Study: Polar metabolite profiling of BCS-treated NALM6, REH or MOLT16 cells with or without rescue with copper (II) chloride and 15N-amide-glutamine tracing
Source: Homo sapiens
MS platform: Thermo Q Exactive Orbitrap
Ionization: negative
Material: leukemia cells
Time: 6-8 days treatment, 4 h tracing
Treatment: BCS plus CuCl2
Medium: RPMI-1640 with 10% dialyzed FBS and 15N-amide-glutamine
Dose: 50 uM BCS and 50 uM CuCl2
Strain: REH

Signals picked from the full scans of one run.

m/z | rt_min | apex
266.930 | 19.04 | 3.8e5
228.917 | 19.04 | 3.7e5
122.975 | 19.04 | 3.5e5
182.924 | 19.04 | 3.4e5
468.856 | 19.04 | 3.4e5
243.980 | 19.04 | 3.3e5
440.893 | 19.04 | 2.8e5
165.975 | 19.04 | 2.6e5
288.888 | 19.04 | 2.5e5
590.816 | 19.04 | 2.2e5
641.777 | 19.04 | 2.1e5
375.870 | 19.04 | 2.1e5
527.332 | 19.04 | 2.1e5
189.009 | 19.04 | 1.7e5
401.082 | 19.04 | 1.7e5
613.299 | 19.06 | 1.1e6
228.923 | 19.06 | 7.4e5
683.440 | 19.06 | 6.8e5
580.814 | 19.06 | 3.3e5
453.851 | 19.06 | 2.7e6
844.722 | 19.06 | 2.6e6
652.790 | 19.06 | 2.2e6
203.988 | 19.06 | 1.9e6
908.708 | 19.06 | 1.8e6
802.738 | 19.06 | 1.2e6
719.264 | 19.06 | 8.1e5
171.962 | 19.06 | 7.4e5
256.927 | 19.06 | 6.7e5
190.956 | 19.06 | 6.4e5
296.919 | 19.06 | 6.2e5
91.640 | 19.06 | 5.6e5
825.229 | 19.06 | 5.4e5
878.209 | 19.06 | 4.3e5
82.973 | 19.06 | 3.6e5
898.206 | 19.06 | 3.5e5
588.837 | 19.06 | 3.1e5
454.352 | 19.06 | 2.9e5
225.970 | 19.06 | 2.7e5
692.783 | 19.06 | 2.7e5
73.978 | 19.06 | 2.6e5
481.888 | 19.06 | 2.6e5
91.638 | 19.06 | 2.2e5
82.087 | 19.06 | 2.1e5
76.200 | 19.06 | 2.1e5
626.128 | 19.06 | 2.1e5
489.854 | 19.06 | 1.9e5
73.728 | 19.06 | 1.7e5
434.856 | 19.06 | 1.7e5
480.854 | 19.08 | 1.0e6
482.872 | 19.08 | 8.0e5
655.290 | 19.08 | 2.4e5
270.943 | 19.09 | 2.4e6
309.952 | 19.09 | 2.1e6
310.936 | 19.09 | 1.8e6
376.907 | 19.09 | 1.7e6
897.705 | 19.09 | 1.6e6
686.278 | 19.09 | 1.0e6
754.083 | 19.09 | 1.0e6
950.687 | 19.09 | 9.9e5
772.246 | 19.09 | 9.5e5
789.405 | 19.09 | 9.4e5
633.296 | 19.09 | 9.2e5
560.317 | 19.09 | 8.9e5
739.260 | 19.09 | 6.6e5
134.975 | 19.09 | 6.0e5
167.962 | 19.09 | 5.2e5
522.864 | 19.09 | 4.7e5
343.897 | 19.09 | 4.5e5
732.428 | 19.09 | 3.9e5
402.885 | 19.09 | 3.7e5
79.865 | 19.09 | 3.4e5
372.894 | 19.09 | 3.0e5
244.964 | 19.09 | 2.8e5
684.109 | 19.09 | 2.7e5
768.082 | 19.09 | 2.6e5
667.284 | 19.09 | 2.5e5
620.814 | 19.09 | 2.1e5
388.888 | 19.09 | 2.1e5
697.106 | 19.09 | 2.0e5
400.659 | 19.09 | 1.6e5
508.836 | 19.11 | 6.1e5
334.914 | 19.11 | 5.4e5
375.923 | 19.11 | 4.3e5
294.918 | 19.11 | 4.3e5
400.833 | 19.11 | 2.1e5
206.951 | 19.11 | 2.7e6
336.901 | 19.11 | 1.8e6
416.900 | 19.11 | 1.2e6
484.851 | 19.11 | 1.2e6
983.673 | 19.11 | 9.4e5
164.979 | 19.11 | 8.4e5
864.719 | 19.11 | 8.0e5
732.093 | 19.11 | 7.7e5
237.933 | 19.11 | 4.9e5
378.886 | 19.11 | 3.9e5
548.831 | 19.11 | 3.7e5
294.882 | 19.11 | 2.3e5
387.879 | 19.11 | 2.2e5
394.852 | 19.11 | 2.0e5
402.373 | 19.11 | 1.8e5
